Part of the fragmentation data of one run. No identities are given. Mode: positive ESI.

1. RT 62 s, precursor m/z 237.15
strong (>30%): 208.972 219.028
medium (5-30%): 136.965 163.054 172.971 177.062 177.985 179.045 190.967 193.073 194.987 195.914 201.100 207.132

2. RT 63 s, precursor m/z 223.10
strong (>30%): 176.979 205.010
medium (5-30%): 149.092 153.138 162.954 164.078 165.064 167.075 178.192 181.061 195.020 203.975 205.987 207.070

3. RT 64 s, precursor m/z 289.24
strong (>30%): 271.065
medium (5-30%): 144.978 187.121 189.131 203.143 215.069 229.169 243.019 244.056 245.194 247.135 247.952 253.222 261.217

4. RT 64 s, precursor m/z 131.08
strong (>30%): 84.917 89.907 112.971 113.869
medium (5-30%): 73.942 75.045 85.927 86.969 89.024 101.057
weak (<5%): 101.886 103.031 104.049 109.933

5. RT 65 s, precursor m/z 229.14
strong (>30%): 210.977
medium (5-30%): 129.058 146.936 169.017 170.026 193.151 201.197
weak (<5%): 140.938 182.995 185.961 187.147 187.937 189.045 197.160

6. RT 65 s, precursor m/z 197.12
strong (>30%): 150.902 179.020
medium (5-30%): 122.951 124.965 135.139 136.957 152.002 154.988 155.805 161.063 169.047 179.871
weak (<5%): 141.115 152.973

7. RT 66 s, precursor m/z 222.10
strong (>30%): 148.050 204.058
medium (5-30%): 87.912 116.070 130.041 176.023 180.007 180.991 193.178 194.218 199.089 201.160 205.065 207.097

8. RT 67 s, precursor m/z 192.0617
strong (>30%): 150.927 174.008
medium (5-30%): 119.000 145.994 147.075 148.163 148.945 149.876 156.053 164.097 170.953 174.955
weak (<5%): 135.963 179.941

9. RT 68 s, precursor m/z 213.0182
strong (>30%): 166.840
medium (5-30%): 169.042 171.892 185.002 195.072 213.020
weak (<5%): 153.080 154.974 157.080 170.973 177.128 185.892 194.161 196.093

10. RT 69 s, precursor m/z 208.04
strong (>30%): 166.921 190.009
medium (5-30%): 152.080 162.104 164.027 164.872 166.078 179.852 184.902 187.172 187.980 188.944 190.842
weak (<5%): 149.032

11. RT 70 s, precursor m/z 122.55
strong (>30%): 101.946 103.971
medium (5-30%): 81.896
weak (<5%): 80.028 83.033 85.954 93.072 108.998

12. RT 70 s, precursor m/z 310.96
strong (>30%): 265.014 269.883 293.010
medium (5-30%): 180.820 267.048 268.118 269.276 274.899 283.047 287.990 289.925 292.018 301.328
weak (<5%): 307.669

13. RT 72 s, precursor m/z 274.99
strong (>30%): 228.872 232.877 233.794 253.870 256.986
medium (5-30%): 230.859 244.944 247.028 250.971 251.798 255.083 255.991 262.792 265.268

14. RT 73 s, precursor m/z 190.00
strong (>30%): 148.905 171.996 172.937
medium (5-30%): 144.059 145.896 148.159 160.006 162.140 167.051 181.065 181.857
weak (<5%): 59.946 129.997 131.089

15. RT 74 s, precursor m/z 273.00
strong (>30%): 204.938 231.847
medium (5-30%): 90.875 226.996 228.973 230.887 249.905 251.968 254.992
weak (<5%): 185.059 245.107 254.173 256.054 263.216

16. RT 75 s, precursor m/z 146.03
strong (>30%): 103.894 104.911 125.088 128.113 133.867
medium (5-30%): 86.108 100.109 101.968 123.987 129.101
weak (<5%): 89.036 117.928 123.066 135.928

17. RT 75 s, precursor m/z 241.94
strong (>30%): 200.853 223.904
medium (5-30%): 183.029 199.957 218.833 221.143 223.034
weak (<5%): 195.125 195.900 197.941 199.081 213.151 214.042 225.106

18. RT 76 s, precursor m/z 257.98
strong (>30%): 216.842 239.866
medium (5-30%): 199.081 211.225 212.052 213.000 214.973 215.904 234.844 236.945 238.009 239.113 245.841 247.971

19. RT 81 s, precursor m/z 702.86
strong (>30%): 430.807 566.680 634.667
medium (5-30%): 498.690
weak (<5%): 227.075 362.828 656.820

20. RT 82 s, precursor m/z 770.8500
strong (>30%): 566.681 634.667 702.536
medium (5-30%): 430.796 498.712
weak (<5%): 362.868

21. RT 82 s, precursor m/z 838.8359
strong (>30%): 702.516 770.515
medium (5-30%): 430.700 566.581 634.575
weak (<5%): 362.719 498.671 635.113

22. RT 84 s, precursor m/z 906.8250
strong (>30%): 634.651 702.556 770.565 838.516
medium (5-30%): 430.685 566.601 770.032
weak (<5%): 362.734 498.757 703.100 804.875 872.788

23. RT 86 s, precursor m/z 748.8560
strong (>30%): 612.628 680.557
medium (5-30%): 430.796 476.764 544.718
weak (<5%): 362.798 408.734 564.692 566.809 572.391 578.158 662.729 702.586 730.671

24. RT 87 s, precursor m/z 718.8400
strong (>30%): 446.665 582.635 650.580
medium (5-30%): 514.789 566.721 634.724 672.707
weak (<5%): 242.832 378.859 430.872 514.214 583.297 651.607 700.583

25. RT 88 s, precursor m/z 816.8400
strong (>30%): 680.608 748.693
medium (5-30%): 408.693 430.680 544.745 612.669 748.167 770.486
weak (<5%): 362.729 476.772 566.547 708.270 782.764 807.146

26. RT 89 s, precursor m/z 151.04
strong (>30%): 109.854
medium (5-30%): 132.060 132.950
weak (<5%): 88.886 108.901 115.032 123.096 127.845 139.052

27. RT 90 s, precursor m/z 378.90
strong (>30%): 165.043 258.809 260.835 310.839 360.951
medium (5-30%): 198.997 279.054 300.289 320.995 332.866 370.154
weak (<5%): 210.250 216.917 349.083

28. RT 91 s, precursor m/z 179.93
strong (>30%): 151.886 162.064
medium (5-30%): 60.008 79.007 93.000 95.960 134.135 135.061 138.075 138.967 163.112 165.063
weak (<5%): 74.031 123.002

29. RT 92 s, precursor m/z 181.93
strong (>30%): 136.052 138.112 138.959 139.947 164.023
medium (5-30%): 96.102 110.005 122.029 123.095 137.010 140.829 149.892 154.119 164.881

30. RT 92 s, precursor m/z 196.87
strong (>30%): 154.042 154.985 177.876 178.964
medium (5-30%): 125.005 136.995 137.967 141.116 150.017 150.941 152.019 153.188 168.071 169.192

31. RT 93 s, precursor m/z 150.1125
strong (>30%): 132.005
medium (5-30%): 87.966 113.921
weak (<5%): 105.943

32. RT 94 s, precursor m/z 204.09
strong (>30%): 125.962 167.882 185.937
medium (5-30%): 138.132 144.034 162.119 176.151
weak (<5%): 131.874 154.028 158.049 159.177 161.080 162.827 187.139

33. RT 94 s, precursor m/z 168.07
strong (>30%): 125.922 149.918
medium (5-30%): 108.032 122.014 124.014 137.985 139.952
weak (<5%): 82.048 96.082 108.910 111.924 124.946 135.935 150.993

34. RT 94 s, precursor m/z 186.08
strong (>30%): 143.940 167.984
medium (5-30%): 126.037 126.993 137.997 139.995 158.078
weak (<5%): 85.990 88.066 99.087 124.051 141.948 150.088 154.005

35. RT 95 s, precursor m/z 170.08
strong (>30%): 127.930 152.042
medium (5-30%): 109.966 124.047 125.956 142.053
weak (<5%): 59.946 82.025 87.975 98.018 110.931 114.010 139.960 152.986

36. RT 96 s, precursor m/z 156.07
strong (>30%): 113.933 137.929
medium (5-30%): 95.998 109.952 127.937 139.006
weak (<5%): 73.940 85.883 94.956 96.989 99.958 111.010 112.013 123.960

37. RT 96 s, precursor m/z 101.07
strong (>30%): 59.975 82.937
medium (5-30%): 58.931
weak (<5%): 74.000

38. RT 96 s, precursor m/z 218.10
strong (>30%): 167.923 176.948 186.042 190.092 200.001
medium (5-30%): 126.023 138.005 156.044 172.114 174.141 175.043 176.191 181.918 200.938

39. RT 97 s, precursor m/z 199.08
strong (>30%): 181.014
medium (5-30%): 80.984 82.915 92.911 96.913 106.960 110.949 113.989 121.020 139.023 153.039 157.080 163.057 171.028

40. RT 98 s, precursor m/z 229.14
strong (>30%): 210.987
medium (5-30%): 128.883 146.915 168.920 183.189 185.152 187.028 193.142 201.120 212.011
weak (<5%): 155.105 158.894 169.999 173.000

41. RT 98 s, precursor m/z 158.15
strong (>30%): 101.978 139.917
medium (5-30%): 88.037 97.930 111.947 113.935 115.949 116.861 129.918 141.078
weak (<5%): 84.008 99.052 112.964 115.056

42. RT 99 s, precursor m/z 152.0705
strong (>30%): 82.909 109.889
medium (5-30%): 110.897 123.983 133.914
weak (<5%): 93.106 95.007 95.949 107.005 108.033 109.037

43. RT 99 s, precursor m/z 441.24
strong (>30%): 423.069
medium (5-30%): 217.246 281.969 285.060 287.226 295.154 360.991 379.157 395.207 396.180 397.211 402.210 422.320 423.989

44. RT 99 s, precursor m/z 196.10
strong (>30%): 154.047 178.029
medium (5-30%): 135.998 140.118 150.141 152.099 164.088 168.167 179.109
weak (<5%): 109.955 111.940 137.016 166.135 177.066

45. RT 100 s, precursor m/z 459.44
strong (>30%): 427.927 441.229 442.118 447.245 449.960 451.357
medium (5-30%): 281.120 418.113 419.744 421.348 424.849 443.384 445.907 450.815

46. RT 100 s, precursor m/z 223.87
strong (>30%): 177.005 205.059 205.991
medium (5-30%): 128.088 129.970 149.075 163.106 164.100 178.007 179.085 181.167 182.025 182.905 195.121

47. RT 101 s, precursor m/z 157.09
strong (>30%): 138.962
medium (5-30%): 96.926 110.956 112.922 114.994 124.876 129.002 140.011
weak (<5%): 82.997 93.047 98.940 113.957 116.017 127.055

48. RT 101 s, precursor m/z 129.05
strong (>30%): 86.902 110.884
medium (5-30%): 82.922 96.978 100.936 111.984
weak (<5%): 57.008 66.928 68.958 70.920 84.032 84.935 86.011 101.924

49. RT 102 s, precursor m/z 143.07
strong (>30%): 110.964 124.952
medium (5-30%): 70.880 82.909 84.945 96.919 99.010 101.059 114.962 125.939
weak (<5%): 66.956 69.032 99.992 107.005

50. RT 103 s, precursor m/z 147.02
strong (>30%): 128.949
medium (5-30%): 82.998 100.991 102.953 104.989 105.949 110.885 115.045 116.902 119.103 127.012 129.990
weak (<5%): 76.932 85.028

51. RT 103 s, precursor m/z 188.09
strong (>30%): 126.013 170.048
medium (5-30%): 83.942 111.022 127.980 129.006 141.992 144.082 146.014 152.096 156.019 159.982 171.182 179.179

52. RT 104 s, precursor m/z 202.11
strong (>30%): 126.019 170.014 184.013
medium (5-30%): 83.923 125.036 129.867 138.042 142.051 142.930 156.043 160.033 166.024 174.024 185.019

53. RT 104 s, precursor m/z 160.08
strong (>30%): 141.996
medium (5-30%): 99.928 114.029 115.918 118.036 128.107 131.960 143.046
weak (<5%): 80.920 98.137 101.139 102.112 113.091 144.875

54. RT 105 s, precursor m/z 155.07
strong (>30%): 136.886
medium (5-30%): 94.910 108.962 110.877 113.000 122.954 126.901 138.167
weak (<5%): 80.908 84.947 96.983 109.972 112.059 140.117

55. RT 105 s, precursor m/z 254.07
strong (>30%): 162.071 235.076 236.057
medium (5-30%): 87.938 101.982 124.033 130.054 148.036 180.069 194.002 195.079 208.111 226.019 236.990

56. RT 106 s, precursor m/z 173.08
strong (>30%): 131.903 154.963
medium (5-30%): 112.910 127.000 140.923 144.984
weak (<5%): 74.015 99.065 101.079 130.087 131.026 137.019 149.903 156.014

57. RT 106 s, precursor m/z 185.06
strong (>30%): 166.937
medium (5-30%): 59.979 124.936 139.027 143.071 149.026 152.882 157.002 167.974
weak (<5%): 111.013 121.119 140.047 141.035 143.875

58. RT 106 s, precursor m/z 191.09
strong (>30%): 149.062 163.070 173.015
medium (5-30%): 111.064 120.965 125.069 131.100 134.981 145.083 146.998 148.097 149.884 158.974 174.173

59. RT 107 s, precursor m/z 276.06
strong (>30%): 257.062 258.118
medium (5-30%): 189.031 201.070 217.027 230.152 239.102 240.141 244.062 245.952 248.055 252.105 254.065 267.222

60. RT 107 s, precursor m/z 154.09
strong (>30%): 111.958 125.969 136.013
medium (5-30%): 94.956 108.025 111.034 113.075 137.020
weak (<5%): 94.117 96.003 98.100 108.946 110.042 126.907

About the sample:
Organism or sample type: Spheciospongia vesparium
MS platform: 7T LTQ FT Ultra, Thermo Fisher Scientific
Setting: near-shore hard bottom reef
Treatment: inhalant reef water
Material: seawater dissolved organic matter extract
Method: reverse phase LC, positive ESI, FT-ICR
Title: MetaboLights MTBLS281 - GNPS Sponge exhalent seawater contains a unique chemical profile of dissolved organic matter
